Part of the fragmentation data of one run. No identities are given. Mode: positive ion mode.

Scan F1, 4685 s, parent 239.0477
strong (>30%): 197.041 196.039 180.995 179.027 162.000 138.000 116.968
medium (5-30%): 222.185 221.203 195.036 182.154 117.971
weak (<5%): 196.168 180.011 164.143 156.011 133.086

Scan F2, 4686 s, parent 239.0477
strong (>30%): 221.175 197.059 179.001
medium (5-30%): 196.072 195.131 182.109 181.129 133.107
weak (<5%): 203.245 193.192 179.896 177.184 123.149

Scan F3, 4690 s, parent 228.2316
strong (>30%): 228.232
medium (5-30%): 211.183 210.082 168.122 128.012
weak (<5%): 221.143 212.175 208.265 201.176 193.212 188.072 187.195 186.233 183.052 182.080 173.013 170.158 169.149 154.060 151.132 144.935 142.148 140.085 139.156 116.106 115.032 114.132 110.032 97.120 88.047

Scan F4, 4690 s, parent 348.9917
strong (>30%): 340.007 331.954 331.264 329.330 310.162 288.982 167.140 145.947 128.912

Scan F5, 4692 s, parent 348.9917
strong (>30%): 331.192 289.164
medium (5-30%): 340.277 332.296 317.297 313.301 307.091 303.366 291.188 265.251 264.221 243.169 195.166 181.235 123.113
weak (<5%): 308.162 287.132 267.204 237.245 233.191 150.179 133.173 131.084

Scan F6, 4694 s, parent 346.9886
strong (>30%): 329.194 287.113
medium (5-30%): 330.322 319.388 305.094 303.249 301.207 293.319 289.197 288.333 272.924 265.275 263.127 262.175 260.059 259.204 248.164 244.208 234.997 215.131 207.114 186.974 168.989 162.966 153.132 137.111 125.090 95.119
weak (<5%): 311.310 269.175 221.263 218.147 209.050 203.057 201.199 164.002

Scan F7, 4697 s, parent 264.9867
strong (>30%): 264.987 223.978 222.977
medium (5-30%): 224.979 221.992
weak (<5%): 247.242

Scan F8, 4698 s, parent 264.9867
strong (>30%): 247.224
medium (5-30%): 207.083 205.154 177.180 151.121 149.129 109.088
weak (<5%): 248.160 246.265 223.196 209.154 180.984 173.159 165.176 163.186 137.118 135.177 111.148 95.130

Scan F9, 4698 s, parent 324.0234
strong (>30%): 264.987 264.003
medium (5-30%): 222.977
weak (<5%): 265.989

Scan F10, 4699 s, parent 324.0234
strong (>30%): 306.292 265.092 264.029
medium (5-30%): 307.218 305.317 283.146 282.348 278.298 265.983 222.236 212.092
weak (<5%): 309.181 295.087 294.204 277.259 267.232 262.284 248.253 238.126 223.116 210.195 209.128 207.053 194.098 180.084

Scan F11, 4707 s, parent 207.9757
strong (>30%): 207.976
weak (<5%): 190.122 169.978 166.086 148.112 132.001

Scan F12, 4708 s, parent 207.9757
strong (>30%): 191.097 180.150 167.027 166.029 151.103 148.066
medium (5-30%): 193.032 190.096 165.030 163.964 162.192 152.067 150.017 149.017 137.981 137.045 132.983 126.126 125.075 121.011 116.047

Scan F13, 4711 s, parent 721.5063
strong (>30%): 705.022 703.634 663.918 661.423 636.024 183.980
medium (5-30%): 711.770 705.672 704.418 702.572 698.947 685.687 680.389 679.593 667.783 662.818 660.631 647.562 637.126 633.120 623.600 619.688 597.602 595.619 591.639 580.641 566.397 547.775 509.460 499.453 491.362 434.335 361.297 359.369 349.257 283.329

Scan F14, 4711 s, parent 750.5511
strong (>30%): 387.288 361.272
medium (5-30%): 707.498 704.826 674.283 555.766 412.390 400.993 390.276 364.259 359.257 352.307 261.028 184.073 120.952 95.086 91.008
weak (<5%): 170.923 138.105

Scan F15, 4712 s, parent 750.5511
strong (>30%): 732.653 390.377 387.299 364.255
medium (5-30%): 733.496 707.719 692.930 691.688 626.559 609.630 392.334 361.256 359.327
weak (<5%): 714.993 708.755 707.102 665.478 627.697 605.404 507.614 412.250 386.288 365.279 184.056

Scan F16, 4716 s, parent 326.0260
strong (>30%): 266.989 266.005 224.979
weak (<5%): 223.978

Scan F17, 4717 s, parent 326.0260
strong (>30%): 308.295 267.009 266.020
medium (5-30%): 309.335 307.278 284.237 268.113 265.234 251.172
weak (<5%): 290.238 285.229 283.301 281.289 212.181 182.043

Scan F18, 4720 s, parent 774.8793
strong (>30%): 774.877
medium (5-30%): 184.073
weak (<5%): 731.498

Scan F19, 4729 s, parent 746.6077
strong (>30%): 703.588 605.594 183.991
medium (5-30%): 729.649 728.746 704.553
weak (<5%): 702.938 688.821 687.049 686.358 606.576 516.350 386.361

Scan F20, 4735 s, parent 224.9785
strong (>30%): 207.079
medium (5-30%): 208.089 197.100 189.165 183.995 183.081 180.042 178.942 168.111 167.190 165.103 151.099 147.030 137.059 126.124 123.005
weak (<5%): 193.062 182.113 143.034 139.049 124.133

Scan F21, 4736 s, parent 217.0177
strong (>30%): 199.133 173.118 157.005 155.099
medium (5-30%): 189.192 183.145 181.112 175.112 161.076 159.054 157.954 133.169 115.016 111.122 59.080
weak (<5%): 200.137 182.028 173.999 171.059 147.161 145.037 128.989 107.074

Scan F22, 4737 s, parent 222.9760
strong (>30%): 205.208
medium (5-30%): 207.098 206.186 187.131 185.000 182.055 181.097 180.106 179.129 167.123 163.089 153.183 151.156 149.136 147.117 135.153 123.120
weak (<5%): 140.158 139.171 121.089 109.126 98.062

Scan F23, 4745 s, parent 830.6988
strong (>30%): 183.988
medium (5-30%): 812.840 771.616 689.835

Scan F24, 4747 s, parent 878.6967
strong (>30%): 819.719
medium (5-30%): 605.653 579.641 577.586
weak (<5%): 861.853 820.794 796.783 578.679

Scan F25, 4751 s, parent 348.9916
strong (>30%): 331.178
medium (5-30%): 347.200 340.261 332.239 321.269 317.352 308.011 307.140 305.985 304.196 291.201 289.237 279.265 277.055 267.094 264.107 191.093 171.189 165.152
weak (<5%): 305.207 290.070 287.095 265.160 195.118 189.091 183.008 181.160 164.186 137.071 119.998 114.955 89.087 85.070

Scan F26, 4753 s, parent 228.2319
strong (>30%): 211.068 210.241 192.185 170.083 128.064
medium (5-30%): 186.966 186.090 184.187 183.116 182.185 169.085 168.136 165.138 154.199 151.106 127.020 96.098
weak (<5%): 126.158 102.030

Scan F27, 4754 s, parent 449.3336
strong (>30%): 432.359 431.452 391.307 389.189 291.163 290.162 141.111
medium (5-30%): 433.235 413.394 408.433 405.829 403.670 390.170 387.277 375.337 365.281 325.270 309.224 308.213 293.252 179.058 143.108 142.120 100.120 86.094 85.120
weak (<5%): 407.653 393.386 367.689 311.244 307.338 306.341 305.340 231.293 139.032 123.089

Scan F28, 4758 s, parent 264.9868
strong (>30%): 264.987 223.978 222.977
medium (5-30%): 247.242 224.979 221.993

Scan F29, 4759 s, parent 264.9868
strong (>30%): 247.171
medium (5-30%): 223.176 207.116 205.093 151.159 148.930 139.051 137.111 95.052
weak (<5%): 237.159 209.157 191.161 177.053 169.080 165.127 163.067 135.069 125.059 123.148 81.000

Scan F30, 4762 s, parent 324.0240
strong (>30%): 306.240 266.030 264.974 263.978
medium (5-30%): 307.258 305.268 290.195 282.249 278.350 277.264 252.144
weak (<5%): 280.242 267.225 249.200 242.173 236.151 225.080 219.752 215.007 180.069 168.968

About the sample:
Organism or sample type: Homo sapiens
Acquired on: LTQ Orbitrap Velos
Study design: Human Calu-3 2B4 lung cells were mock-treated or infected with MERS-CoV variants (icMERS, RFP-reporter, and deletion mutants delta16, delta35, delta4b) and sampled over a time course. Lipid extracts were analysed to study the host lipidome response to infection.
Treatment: MERS-CoV delta16 mutant infection
Time: 3 hours
Method: lipidomics, positive mode
Material: Calu-3 2B4 cells
Project: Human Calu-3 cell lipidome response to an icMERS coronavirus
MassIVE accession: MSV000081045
